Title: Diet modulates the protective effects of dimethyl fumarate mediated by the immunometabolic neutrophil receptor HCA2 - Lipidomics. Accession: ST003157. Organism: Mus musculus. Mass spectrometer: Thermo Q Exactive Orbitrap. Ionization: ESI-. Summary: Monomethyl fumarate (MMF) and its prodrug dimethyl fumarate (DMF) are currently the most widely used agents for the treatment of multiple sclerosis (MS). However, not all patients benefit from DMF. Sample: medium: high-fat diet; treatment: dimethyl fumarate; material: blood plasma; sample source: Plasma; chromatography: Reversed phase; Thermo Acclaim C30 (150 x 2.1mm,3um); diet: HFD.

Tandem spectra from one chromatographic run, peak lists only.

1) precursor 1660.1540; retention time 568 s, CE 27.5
129.2592 Th / 7 | 138.0169 Th / 8 | 144.2000 Th / 7 | 171.6078 Th / 8 | 181.3926 Th / 9 | 183.4702 Th / 8 | 193.5165 Th / 9 | 237.3910 Th / 10 | 255.2339 Th / 60 | 278.8526 Th / 10 | 285.2584 Th / 29 | 303.2324 Th / 19 | 329.2488 Th / 100 | 339.9487 Th / 11 | 389.5056 Th / 12 | 480.3129 Th / 24 | 792.5605 Th / 48 | 1468.2461 Th / 17

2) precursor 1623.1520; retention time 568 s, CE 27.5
112.9868 Th / 100 | 133.5590 Th / 34 | 142.4618 Th / 36 | 216.1090 Th / 43 | 280.4987 Th / 53 | 325.7723 Th / 65 | 504.6004 Th / 50 | 1277.4818 Th / 76 | 1496.2808 Th / 71

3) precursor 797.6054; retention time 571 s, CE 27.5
168.0445 Th / 3 | 241.2178 Th / 34 | 288.2928 Th / 100 | 466.2939 Th / 4 | 737.5858 Th / 6

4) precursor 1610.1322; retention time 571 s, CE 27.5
157.9923 Th / 10 | 178.9248 Th / 13 | 225.3238 Th / 13 | 255.2333 Th / 71 | 258.6681 Th / 14 | 264.3838 Th / 16 | 279.2318 Th / 100 | 284.5341 Th / 14 | 285.2601 Th / 21 | 287.5191 Th / 15 | 329.2485 Th / 58 | 424.1362 Th / 19 | 446.3286 Th / 16 | 480.3098 Th / 35 | 542.8299 Th / 17 | 742.5315 Th / 42 | 792.5649 Th / 33 | 822.5739 Th / 21 | 1384.7354 Th / 22 | 1526.1416 Th / 23

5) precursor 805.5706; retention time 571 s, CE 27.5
62.0819 Th / 19 | 91.9737 Th / 97 | 94.8939 Th / 26 | 96.8885 Th / 20 | 205.8016 Th / 24 | 255.2348 Th / 29 | 272.3311 Th / 24 | 279.2334 Th / 88 | 280.2368 Th / 100 | 281.2400 Th / 57 | 307.0169 Th / 26 | 391.7162 Th / 28

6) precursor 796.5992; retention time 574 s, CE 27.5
91.9716 Th / 2 | 91.9779 Th / 4 | 168.0443 Th / 3 | 241.2179 Th / 32 | 287.2865 Th / 100 | 466.2937 Th / 5 | 736.5768 Th / 5

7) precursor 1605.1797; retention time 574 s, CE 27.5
160.6048 Th / 2 | 168.0444 Th / 3 | 224.0697 Th / 3 | 231.2136 Th / 3 | 241.2173 Th / 30 | 255.2335 Th / 35 | 276.9749 Th / 3 | 278.0410 Th / 3 | 285.2574 Th / 16 | 287.2874 Th / 5 | 288.2926 Th / 100 | 288.3245 Th / 4 | 324.2906 Th / 4 | 329.2486 Th / 65 | 329.2838 Th / 5 | 344.1673 Th / 3 | 381.4003 Th / 4 | 466.2947 Th / 5 | 480.3099 Th / 10 | 491.3412 Th / 4 | 598.2094 Th / 4 | 737.5858 Th / 34 | 758.3416 Th / 4 | 792.5590 Th / 35 | 1217.0552 Th / 4 | 1405.2059 Th / 4

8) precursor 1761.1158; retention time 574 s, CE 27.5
128.6356 Th / 4 | 144.5018 Th / 4 | 152.9973 Th / 5 | 154.1624 Th / 4 | 162.0843 Th / 4 | 223.0025 Th / 8 | 241.0122 Th / 20 | 245.6880 Th / 5 | 283.2643 Th / 28 | 294.8030 Th / 6 | 303.2336 Th / 18 | 304.8882 Th / 5 | 335.8645 Th / 6 | 408.4062 Th / 6 | 419.2587 Th / 11 | 448.7248 Th / 6 | 535.8109 Th / 6 | 885.5485 Th / 100

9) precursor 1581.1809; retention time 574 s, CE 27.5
120.2776 Th / 7 | 171.7959 Th / 8 | 236.9171 Th / 9 | 241.2182 Th / 29 | 255.2334 Th / 20 | 263.9944 Th / 10 | 279.2331 Th / 17 | 288.2926 Th / 100 | 305.2481 Th / 85 | 358.9740 Th / 10 | 368.7867 Th / 11 | 370.5722 Th / 13 | 378.6666 Th / 10 | 384.4583 Th / 11 | 499.9987 Th / 11 | 573.3163 Th / 12 | 593.7695 Th / 12 | 737.5882 Th / 25 | 768.5593 Th / 39

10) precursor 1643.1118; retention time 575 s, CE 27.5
136.0666 Th / 6 | 161.0518 Th / 5 | 164.5936 Th / 6 | 220.5569 Th / 7 | 223.0012 Th / 8 | 241.0119 Th / 23 | 283.2638 Th / 29 | 303.2326 Th / 27 | 419.2594 Th / 14 | 581.3087 Th / 18 | 599.3112 Th / 8 | 885.5532 Th / 100 | 1232.5762 Th / 11

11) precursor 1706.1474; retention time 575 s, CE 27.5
117.9674 Th / 11 | 143.0154 Th / 12 | 168.1414 Th / 13 | 178.9728 Th / 13 | 190.1058 Th / 13 | 209.6952 Th / 14 | 241.0128 Th / 29 | 283.2644 Th / 27 | 303.2324 Th / 22 | 352.1734 Th / 19 | 383.7422 Th / 22 | 608.7202 Th / 30 | 711.6930 Th / 24 | 885.5601 Th / 100 | 886.5514 Th / 84 | 1245.2528 Th / 24 | 1415.6201 Th / 27

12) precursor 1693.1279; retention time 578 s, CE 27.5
152.9970 Th / 10 | 223.0018 Th / 10 | 240.9880 Th / 3 | 241.0124 Th / 44 | 241.0359 Th / 3 | 242.0167 Th / 3 | 259.0233 Th / 4 | 259.2435 Th / 3 | 283.2645 Th / 50 | 284.2685 Th / 9 | 297.0383 Th / 4 | 303.2332 Th / 42 | 304.2376 Th / 10 | 315.0500 Th / 4 | 419.2572 Th / 22 | 420.2619 Th / 5 | 581.3107 Th / 22 | 582.3124 Th / 6 | 599.3188 Th / 6 | 601.2816 Th / 4 | 885.5506 Th / 100 | 886.5535 Th / 88

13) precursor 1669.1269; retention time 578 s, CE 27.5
152.9967 Th / 4 | 223.0024 Th / 3 | 241.0119 Th / 21 | 259.0229 Th / 2 | 283.2650 Th / 26 | 297.0386 Th / 3 | 303.2334 Th / 30 | 345.8904 Th / 2 | 388.9984 Th / 2 | 419.2568 Th / 13 | 433.9555 Th / 3 | 484.4364 Th / 2 | 581.3091 Th / 14 | 779.5984 Th / 3 | 885.5501 Th / 100 | 1218.8225 Th / 3 | 1305.4274 Th / 3

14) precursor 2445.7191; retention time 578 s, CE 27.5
180.6931 Th / 5 | 204.0653 Th / 5 | 241.0122 Th / 19 | 267.1263 Th / 6 | 283.2641 Th / 24 | 303.2327 Th / 23 | 329.2479 Th / 8 | 358.7154 Th / 6 | 419.2568 Th / 18 | 494.4695 Th / 8 | 581.3104 Th / 10 | 619.1703 Th / 9 | 691.2186 Th / 8 | 782.6017 Th / 8 | 885.5509 Th / 100 | 886.5543 Th / 17 | 1080.5896 Th / 9

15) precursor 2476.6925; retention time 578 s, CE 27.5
241.0121 Th / 20 | 283.2628 Th / 26 | 303.2321 Th / 25 | 419.2567 Th / 10 | 541.9822 Th / 8 | 547.8191 Th / 9 | 581.3079 Th / 13 | 591.2465 Th / 9 | 885.5514 Th / 100 | 886.5507 Th / 21 | 1725.3735 Th / 11 | 2245.8994 Th / 13

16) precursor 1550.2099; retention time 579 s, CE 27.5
111.9332 Th / 12 | 118.4475 Th / 11 | 134.9452 Th / 12 | 174.9567 Th / 17 | 241.2173 Th / 21 | 279.2335 Th / 28 | 288.2932 Th / 100 | 346.7311 Th / 20 | 610.3018 Th / 23 | 733.2394 Th / 29 | 737.5801 Th / 44 | 778.8807 Th / 30 | 823.4387 Th / 23

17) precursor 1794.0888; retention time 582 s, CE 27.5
157.6676 Th / 6 | 189.9169 Th / 5 | 199.9413 Th / 6 | 223.0021 Th / 9 | 241.0116 Th / 38 | 273.8805 Th / 7 | 283.2637 Th / 51 | 297.0355 Th / 9 | 303.2326 Th / 39 | 331.2437 Th / 6 | 400.6584 Th / 8 | 419.2584 Th / 17 | 480.7043 Th / 9 | 542.3284 Th / 8 | 581.3113 Th / 21 | 599.3365 Th / 8 | 601.2703 Th / 9 | 885.5529 Th / 100 | 886.5596 Th / 58 | 1201.3881 Th / 11 | 1393.8279 Th / 11

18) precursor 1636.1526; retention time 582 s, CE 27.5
132.8367 Th / 11 | 255.2335 Th / 86 | 279.2338 Th / 21 | 296.1440 Th / 18 | 305.2501 Th / 100 | 329.2507 Th / 88 | 526.9554 Th / 20 | 532.2056 Th / 20 | 554.9644 Th / 21 | 722.5266 Th / 21 | 768.5528 Th / 49 | 792.5584 Th / 34 | 885.9310 Th / 22 | 1437.2759 Th / 30

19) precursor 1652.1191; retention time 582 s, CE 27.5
115.6938 Th / 17 | 119.3982 Th / 15 | 121.5366 Th / 17 | 129.5704 Th / 17 | 149.3647 Th / 19 | 152.9964 Th / 18 | 172.2531 Th / 19 | 198.7306 Th / 23 | 214.1635 Th / 19 | 241.0127 Th / 33 | 259.9869 Th / 23 | 283.2637 Th / 49 | 303.2331 Th / 35 | 331.4089 Th / 24 | 342.8687 Th / 26 | 449.3397 Th / 26 | 756.4655 Th / 31 | 763.0672 Th / 33 | 885.5511 Th / 95 | 886.5533 Th / 100 | 974.6881 Th / 33 | 977.0374 Th / 33 | 985.6815 Th / 33

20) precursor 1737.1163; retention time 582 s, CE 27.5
127.4832 Th / 12 | 162.2816 Th / 12 | 171.3352 Th / 12 | 178.3613 Th / 13 | 191.5116 Th / 15 | 207.3624 Th / 14 | 241.0122 Th / 21 | 283.2637 Th / 30 | 303.2339 Th / 33 | 324.7570 Th / 20 | 348.1929 Th / 17 | 355.2727 Th / 19 | 403.6985 Th / 18 | 419.2567 Th / 28 | 440.9904 Th / 17 | 581.3096 Th / 24 | 778.7119 Th / 24 | 885.5516 Th / 100 | 886.5592 Th / 64 | 969.0353 Th / 28 | 1428.1271 Th / 23

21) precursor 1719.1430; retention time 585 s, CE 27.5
123.1646 Th / 5 | 146.8610 Th / 5 | 150.8252 Th / 6 | 152.9974 Th / 7 | 153.7903 Th / 6 | 223.0020 Th / 7 | 241.0128 Th / 36 | 283.2645 Th / 35 | 303.2329 Th / 49 | 411.7053 Th / 9 | 419.2582 Th / 11 | 794.3372 Th / 9 | 822.6627 Th / 9 | 885.5526 Th / 100 | 886.5540 Th / 65

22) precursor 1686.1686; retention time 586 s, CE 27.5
131.4840 Th / 18 | 184.1483 Th / 21 | 281.2484 Th / 54 | 285.2586 Th / 27 | 329.2480 Th / 100 | 674.5936 Th / 33 | 792.6019 Th / 40

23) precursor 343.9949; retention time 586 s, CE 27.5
132.0043 Th / 26 | 142.1635 Th / 30 | 163.1837 Th / 24 | 227.9842 Th / 31 | 256.0166 Th / 38 | 300.0048 Th / 100 | 303.7385 Th / 28 | 312.3764 Th / 33 | 343.9954 Th / 62

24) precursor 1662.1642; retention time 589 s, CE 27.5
121.6591 Th / 23 | 152.6038 Th / 27 | 276.0607 Th / 35 | 280.8605 Th / 39 | 281.2509 Th / 61 | 305.2483 Th / 95 | 329.2478 Th / 67 | 518.7570 Th / 45 | 742.6719 Th / 50 | 768.1496 Th / 41 | 791.6141 Th / 100 | 792.6130 Th / 77 | 876.6001 Th / 42 | 1379.7809 Th / 48

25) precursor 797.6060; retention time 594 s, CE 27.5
91.9754 Th / 3 | 168.0438 Th / 2 | 241.2178 Th / 31 | 288.2927 Th / 100 | 466.2920 Th / 5 | 737.5837 Th / 5

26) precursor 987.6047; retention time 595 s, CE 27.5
91.9717 Th / 16 | 91.9778 Th / 23 | 96.0231 Th / 6 | 112.9871 Th / 100 | 316.8565 Th / 7 | 644.6438 Th / 6 | 791.6141 Th / 11

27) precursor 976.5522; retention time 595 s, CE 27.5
75.9244 Th / 10 | 91.9772 Th / 39 | 112.9873 Th / 100 | 270.2378 Th / 9 | 425.7385 Th / 11 | 457.7030 Th / 10

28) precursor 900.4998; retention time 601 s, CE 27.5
91.9733 Th / 25 | 99.0134 Th / 9 | 111.9430 Th / 9 | 130.0949 Th / 10 | 172.2219 Th / 9 | 174.1578 Th / 10 | 208.2599 Th / 9 | 255.2336 Th / 54 | 285.2597 Th / 19 | 329.2490 Th / 100 | 522.8881 Th / 12 | 604.0771 Th / 11 | 764.5247 Th / 27

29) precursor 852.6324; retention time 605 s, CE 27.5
78.9593 Th / 15 | 91.9738 Th / 10 | 91.9794 Th / 5 | 110.1029 Th / 3 | 111.0551 Th / 2 | 168.0441 Th / 41 | 224.0696 Th / 3 | 231.2130 Th / 3 | 255.2334 Th / 65 | 281.2493 Th / 8 | 285.2590 Th / 25 | 303.2332 Th / 35 | 329.2197 Th / 2 | 329.2487 Th / 100 | 329.2892 Th / 5 | 335.4003 Th / 3 | 480.3102 Th / 13 | 509.1203 Th / 3 | 644.5690 Th / 3 | 718.0205 Th / 3 | 792.6133 Th / 56

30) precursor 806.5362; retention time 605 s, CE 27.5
91.9739 Th / 40 | 91.9794 Th / 18 | 153.0176 Th / 11 | 268.7908 Th / 11 | 279.2327 Th / 36 | 285.2582 Th / 27 | 329.2480 Th / 100 | 348.9591 Th / 13 | 563.8751 Th / 11

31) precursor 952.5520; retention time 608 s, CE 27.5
83.9458 Th / 6 | 91.9735 Th / 31 | 91.9797 Th / 13 | 112.9872 Th / 100 | 324.7030 Th / 7 | 588.0504 Th / 9 | 727.9593 Th / 9

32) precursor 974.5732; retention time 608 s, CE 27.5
91.9759 Th / 48 | 112.9872 Th / 100 | 216.8941 Th / 8 | 751.7356 Th / 10

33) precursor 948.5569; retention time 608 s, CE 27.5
91.9745 Th / 35 | 92.0937 Th / 7 | 96.9710 Th / 7 | 112.9872 Th / 100 | 198.1855 Th / 7 | 625.6979 Th / 8 | 871.4251 Th / 9

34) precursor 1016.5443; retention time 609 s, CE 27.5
91.9743 Th / 72 | 112.9869 Th / 100 | 170.1292 Th / 15 | 317.1401 Th / 17 | 572.3124 Th / 16 | 770.3862 Th / 18

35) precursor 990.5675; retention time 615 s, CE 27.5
76.9253 Th / 5 | 80.8907 Th / 4 | 91.9774 Th / 18 | 112.9872 Th / 100 | 945.6139 Th / 6

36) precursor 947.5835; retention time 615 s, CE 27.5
82.0922 Th / 5 | 85.8811 Th / 4 | 91.9751 Th / 24 | 112.9873 Th / 100 | 113.9905 Th / 6 | 141.9220 Th / 6 | 391.8157 Th / 6 | 417.1655 Th / 5 | 473.4010 Th / 48

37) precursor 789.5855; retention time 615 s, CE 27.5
63.0454 Th / 7 | 91.9723 Th / 18 | 91.9785 Th / 25 | 253.2194 Th / 11 | 255.2334 Th / 100 | 256.2377 Th / 51 | 474.5150 Th / 9 | 729.5598 Th / 9

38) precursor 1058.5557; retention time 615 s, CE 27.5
112.9873 Th / 100 | 153.9348 Th / 10 | 175.9484 Th / 10 | 222.7510 Th / 10 | 239.2888 Th / 11 | 329.2496 Th / 11 | 354.2304 Th / 13 | 618.0762 Th / 12 | 957.4286 Th / 15

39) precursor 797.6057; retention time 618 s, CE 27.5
73.0648 Th / 6 | 91.9763 Th / 28 | 225.2539 Th / 6 | 241.2184 Th / 31 | 288.2927 Th / 100 | 383.0396 Th / 5

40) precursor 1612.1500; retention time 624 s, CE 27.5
110.6977 Th / 2 | 116.1954 Th / 3 | 117.5116 Th / 3 | 126.4531 Th / 3 | 126.9722 Th / 3 | 150.3111 Th / 4 | 150.3379 Th / 4 | 168.0438 Th / 4 | 195.2832 Th / 4 | 233.3123 Th / 4 | 255.2333 Th / 100 | 256.9431 Th / 5 | 283.2389 Th / 12 | 283.2681 Th / 29 | 299.7264 Th / 5 | 327.2338 Th / 53 | 378.0178 Th / 5 | 508.3398 Th / 11 | 523.8350 Th / 6 | 715.5751 Th / 13 | 716.5809 Th / 18 | 717.5850 Th / 8 | 718.5333 Th / 25 | 818.5625 Th / 26 | 1024.5665 Th / 6
